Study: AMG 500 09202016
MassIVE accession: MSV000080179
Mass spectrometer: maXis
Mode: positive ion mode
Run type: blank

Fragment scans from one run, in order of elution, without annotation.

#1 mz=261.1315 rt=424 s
87.0459 6
261.1325 100

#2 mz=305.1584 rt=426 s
161.1227 19
162.9068 10
199.1751 21
301.2171 6
303.0961 12
303.1416 26
305.1543 100

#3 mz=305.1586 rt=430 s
162.8497 12
189.1408 9
199.1753 14
245.1007 16
303.3080 14
305.1582 100

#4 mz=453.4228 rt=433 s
109.1002 3
123.1168 6
131.0789 2
138.1263 2
187.0405 5
246.1997 2
253.2592 2
268.1826 2
300.2657 2
322.2479 2
436.4112 3
450.4109 5
451.4079 16
453.4225 100

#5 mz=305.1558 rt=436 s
197.0608 15
276.0543 12
285.2732 11
286.2665 13
303.1359 28
303.2850 19
305.1561 100

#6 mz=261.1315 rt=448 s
141.0664 13
174.1238 12
189.1035 9
233.1076 10
243.1291 6
259.1171 11
261.1324 100

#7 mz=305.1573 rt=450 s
79.0545 15
279.1719 5
285.2229 8
303.1362 26
303.2045 6
305.1537 100

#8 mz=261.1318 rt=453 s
86.0570 5
259.1127 7
261.1321 100

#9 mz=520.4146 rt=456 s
118.0601 5
120.0440 11
135.0424 11
135.0712 15
135.1143 5
177.0766 6
244.0412 6
327.2985 5
384.3674 5
386.3850 11
387.3835 8
517.4615 5
518.4148 7
520.4154 100

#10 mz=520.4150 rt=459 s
93.0711 3
107.0516 6
120.0443 5
120.0888 4
134.0651 3
135.0677 4
205.1205 3
215.1087 3
275.2665 4
386.3766 8
502.4066 8
503.3883 5
517.3419 3
520.4157 100

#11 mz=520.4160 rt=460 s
107.0501 11
120.0458 6
135.0440 6
135.0684 6
147.1172 6
172.0730 6
175.0629 6
386.3871 10
438.4114 5
501.3280 5
502.4000 8
517.4412 6
518.4528 8
520.4135 100

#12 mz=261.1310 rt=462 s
221.1535 12
225.8821 12
243.8909 10
245.1373 5
261.1301 100

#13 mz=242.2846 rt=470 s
242.2849 100

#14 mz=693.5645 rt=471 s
282.2887 3
283.2322 2
283.2661 7
292.2987 2
309.2775 5
310.2864 2
311.2906 2
377.3554 1
551.4965 2
552.5248 2
570.4836 1
690.5608 1
691.5830 2
693.5657 100

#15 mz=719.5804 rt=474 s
117.0892 2
184.0752 10
185.0835 2
192.0550 1
233.1742 3
244.1729 1
309.2776 17
310.2828 3
577.5141 3
578.5272 2
686.6721 1
716.6006 2
717.6013 2
719.5818 100

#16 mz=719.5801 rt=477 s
83.0836 2
95.0812 2
107.0870 2
125.0037 2
184.0743 15
283.2618 3
309.2810 14
310.2850 2
373.3414 2
575.4984 1
577.5184 3
578.5306 2
717.5858 2
719.5803 100

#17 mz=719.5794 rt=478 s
121.1026 2
184.0729 8
185.0783 1
255.2355 1
282.2902 2
309.2786 15
313.2710 2
516.3610 1
577.5220 4
578.5145 2
716.5187 2
717.4725 1
717.6212 2
719.5829 100

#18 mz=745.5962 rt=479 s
87.0439 2
107.0690 1
113.0956 1
115.1112 1
117.0891 3
121.0992 1
257.2306 1
278.2921 1
283.2633 2
309.2721 3
310.2812 1
603.5389 1
742.6010 2
745.5964 100

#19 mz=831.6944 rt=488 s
117.0903 3
283.2639 80
284.2671 16
311.2948 100
312.2986 16
313.3056 3

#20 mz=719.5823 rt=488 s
143.0173 2
177.1634 2
184.0726 5
185.0818 1
233.1809 1
255.2302 3
299.2631 2
309.2798 34
310.2815 4
311.2933 2
577.5237 3
578.5309 1
716.6287 2
719.5814 100

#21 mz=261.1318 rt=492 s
83.0862 12
97.1036 15
115.0548 12
177.1039 10
203.0898 9
220.1679 11
237.9225 11
261.1286 100

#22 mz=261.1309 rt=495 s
84.0647 10
87.0430 13
125.9652 11
145.9699 12
198.8182 9
199.7848 7
248.8276 14
261.1287 100

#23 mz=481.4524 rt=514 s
87.0407 1
97.1021 2
173.1237 2
225.2319 2
280.2653 1
299.2431 2
307.2211 3
339.2874 3
426.3673 2
450.4184 2
478.1615 2
478.4377 12
479.4326 11
481.4519 100

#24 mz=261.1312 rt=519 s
144.0691 12
200.1920 14
261.1344 100

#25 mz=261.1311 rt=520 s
219.1846 76
244.1758 100
259.1180 73
259.2143 21

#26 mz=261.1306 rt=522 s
259.1097 11
261.1326 100

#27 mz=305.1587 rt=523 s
143.1286 16
158.0723 16
199.1609 15
275.0540 21
303.1557 18
305.1553 100

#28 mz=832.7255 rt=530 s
87.0431 5
117.0919 4
173.1583 3
175.1328 5
233.1785 6
283.2639 29
284.2614 3
309.2740 3
311.2936 22
312.2998 6
404.2653 4
551.2763 4
830.6974 5
832.7272 100

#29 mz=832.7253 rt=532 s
87.0433 6
100.0853 4
108.0869 6
117.0908 13
228.1543 3
233.1742 4
283.2657 29
284.2666 8
309.2821 4
310.2877 3
311.2946 33
312.2958 6
407.2883 3
832.7269 100

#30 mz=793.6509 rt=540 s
99.0805 3
101.0988 1
108.0866 4
117.0907 7
137.1056 2
175.1332 5
233.1712 2
283.2641 10
284.2673 10
285.2680 5
311.2945 13
312.2966 10
313.3023 7
793.6523 100

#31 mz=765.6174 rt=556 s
109.1015 1
133.0841 1
151.0795 1
157.1224 1
174.1454 1
175.1308 1
240.2317 1
283.2632 1
311.2904 1
312.2951 1
460.4065 1
765.6204 100

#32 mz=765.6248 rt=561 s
252.0369 1
271.2484 1
300.1620 1
309.2758 1
311.2890 2
333.1605 1
379.7648 1
491.4590 1
532.4281 1
721.5575 1
762.6745 1
763.5267 1
763.5738 1
765.6257 100

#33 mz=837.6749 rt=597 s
125.8871 1
188.1514 1
311.2931 4
312.2990 3
313.2986 1
553.3150 1
553.3962 1
557.2368 1
597.8203 1
682.5934 1
776.1132 1
834.3021 1
834.4720 1
837.6791 100

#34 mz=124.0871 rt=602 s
123.0927 11
123.7886 3
124.0872 100
124.2459 4

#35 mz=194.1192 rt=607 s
84.0867 17
103.0403 14
107.0505 10
110.0550 10
135.0438 21
194.1187 100

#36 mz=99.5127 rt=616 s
88.0050 51
88.0631 5
89.0028 9
96.0104 13
97.0095 100
97.0951 4
98.0084 15

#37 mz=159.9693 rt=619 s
113.9652 55
114.9719 32
117.9569 27
121.8441 16
125.9613 12
126.0464 17
128.9490 19
131.9763 100
134.9839 20
135.9433 14
135.9732 27
141.9576 37
153.9576 21
159.9672 64

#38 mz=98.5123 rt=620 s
77.9996 9
81.0327 5
86.0063 18
87.0045 99
88.0431 2
89.9488 6
92.9484 7
96.0089 100
96.0341 4
97.0094 27

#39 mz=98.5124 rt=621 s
86.0071 16
87.0036 98
87.0685 12
88.0031 17
88.9682 6
95.0106 8
95.0311 5
96.0094 100
97.0096 14

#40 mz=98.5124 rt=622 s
74.9529 8
86.0059 23
87.0043 100
88.0020 10
96.0087 90

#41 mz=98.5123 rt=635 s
82.9991 16
86.0073 67
87.0038 74
90.9468 28
96.0117 100
97.0113 27

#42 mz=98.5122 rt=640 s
84.9459 12
86.0057 17
87.0054 100
88.9678 11
96.0085 66

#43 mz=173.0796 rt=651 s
80.0493 14
81.0687 12
89.9364 12
90.9054 36
97.0094 16
107.9503 31
125.9627 33
131.9331 19
132.0042 26
148.9751 100
150.0128 13
155.9746 21
157.0979 19
173.0796 80

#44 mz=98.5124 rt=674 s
86.0053 15
87.0027 100
87.1131 21
88.9523 16
96.0083 68
96.0889 17

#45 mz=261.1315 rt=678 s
84.0808 10
155.9759 8
164.9828 5
165.9933 7
223.8671 11
227.9568 13
229.1354 12
259.1152 7
261.1326 100

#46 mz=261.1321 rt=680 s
123.1129 46
159.0790 52
176.9794 36
245.1686 52
259.1179 100

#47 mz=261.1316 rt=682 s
93.0714 10
158.9117 5
180.9243 14
208.8805 8
233.9114 13
249.0093 11
261.1279 100

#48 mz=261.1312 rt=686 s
80.0576 7
99.1193 13
105.0362 12
129.0985 11
137.0486 11
173.0874 15
199.1623 9
226.8863 8
261.1312 100

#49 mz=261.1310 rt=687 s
101.0596 8
113.0603 11
159.0841 7
178.1284 10
206.0242 7
229.9523 8
236.8780 10
261.1272 100

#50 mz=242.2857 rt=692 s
147.1175 13
165.1665 12
180.0966 17
202.1188 15
226.1923 12
242.2862 100

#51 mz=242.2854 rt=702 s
85.1026 12
95.0863 11
155.9709 6
158.1547 6
181.1227 5
242.2861 100

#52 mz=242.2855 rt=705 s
82.0735 3
85.1023 10
99.1191 5
149.9794 2
226.1740 4
242.2865 100

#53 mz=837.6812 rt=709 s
95.0390 1
99.0781 1
142.0784 1
184.0749 2
186.1236 1
311.2914 8
312.2988 8
313.3031 2
314.3041 3
343.1498 1
501.2227 1
833.7435 3
834.7072 2
837.6805 100

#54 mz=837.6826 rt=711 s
99.0817 1
117.0935 2
162.9140 1
175.1265 1
177.1122 1
311.2925 9
312.3003 8
581.4534 1
628.2231 1
677.0788 1
833.7249 3
834.7374 2
835.7618 1
837.6804 100

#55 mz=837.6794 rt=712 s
81.0733 1
99.0810 1
117.0928 1
300.1375 1
311.2935 11
312.2986 8
313.2982 2
326.3177 1
472.3895 1
553.4135 1
833.7395 3
834.7216 2
836.0292 1
837.6803 100

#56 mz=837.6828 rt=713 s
117.0928 1
174.9595 1
265.2033 1
311.2952 4
312.2994 8
331.2323 1
481.3496 1
553.4037 1
822.2460 1
833.7377 5
834.7224 1
834.7630 1
836.0244 2
837.6800 100

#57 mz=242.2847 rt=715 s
165.1605 6
242.2850 100

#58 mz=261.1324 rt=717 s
149.0181 5
199.1907 16
261.1298 100

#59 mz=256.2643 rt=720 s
98.9859 9
102.0925 14
110.9944 7
237.1818 8
239.1509 9
256.2667 100

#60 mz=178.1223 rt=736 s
96.0893 14
119.0504 24
178.1240 100
